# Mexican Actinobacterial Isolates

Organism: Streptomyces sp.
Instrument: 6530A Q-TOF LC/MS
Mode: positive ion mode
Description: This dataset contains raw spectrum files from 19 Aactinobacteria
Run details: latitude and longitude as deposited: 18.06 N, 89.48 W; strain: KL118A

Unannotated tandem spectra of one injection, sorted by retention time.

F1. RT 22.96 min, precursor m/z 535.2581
93.0686 9
105.0701 100
106.0701 11
120.0804 25
122.0946 24
224.1384 5
267.1423 3
269.1615 22

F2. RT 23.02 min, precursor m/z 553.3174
91.0576 3
105.0702 100
120.0809 44
121.0673 20
122.0956 41
130.0577 6
136.0827 3
269.1610 34
270.1652 6

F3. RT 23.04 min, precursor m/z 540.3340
105.0693 100
106.0734 53
107.0763 22
122.0958 35
123.0982 20
124.1030 5
269.1634 10
270.1705 14
271.1754 6

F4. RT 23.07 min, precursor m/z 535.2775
105.0697 100
120.0785 19
122.0945 35
267.1552 10
269.1649 18

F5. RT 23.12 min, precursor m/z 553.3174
77.0359 5
103.0531 3
105.0699 100
107.0473 7
120.0819 23
121.0586 15
122.0947 44
219.1012 5
269.1719 28
432.7743 4

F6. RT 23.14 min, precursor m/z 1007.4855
68.0512 95
86.0606 84
113.0721 100
114.0537 97
131.0770 76
157.0556 8
159.0762 32
169.0949 7
225.1121 16
232.1275 14
272.0172 9
311.0637 6
418.2187 7
436.2104 7

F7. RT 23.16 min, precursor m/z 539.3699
105.0698 100
106.0732 44
107.0744 3
122.0956 36
123.1010 13
269.1661 12
270.1697 14
271.1720 6

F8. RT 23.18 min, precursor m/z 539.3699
105.0696 100
106.0736 47
107.0747 5
122.0959 34
123.0998 15
124.1043 3
269.1645 12
270.1678 17
271.1677 4

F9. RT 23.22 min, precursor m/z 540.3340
105.0703 100
106.0730 46
107.0741 11
122.0954 30
123.0989 19
124.1005 4
269.1683 10
270.1660 13
271.1671 8
272.1705 3

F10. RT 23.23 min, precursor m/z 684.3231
58.9932 3
76.0203 5
86.9890 5
88.0391 6
105.0708 16
122.0262 100
122.0952 4
148.0730 14
269.0992 15

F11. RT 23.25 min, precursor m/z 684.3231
104.9981 9
105.0704 13
122.0258 100
122.0943 21
148.0773 5
269.0936 4

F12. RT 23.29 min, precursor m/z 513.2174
76.0198 69
84.0857 16
87.0997 26
105.0724 57
116.0688 15
156.0465 36
165.1024 31
201.0382 72
219.0820 70
223.0911 100
275.1991 8
390.1678 18
451.2600 14
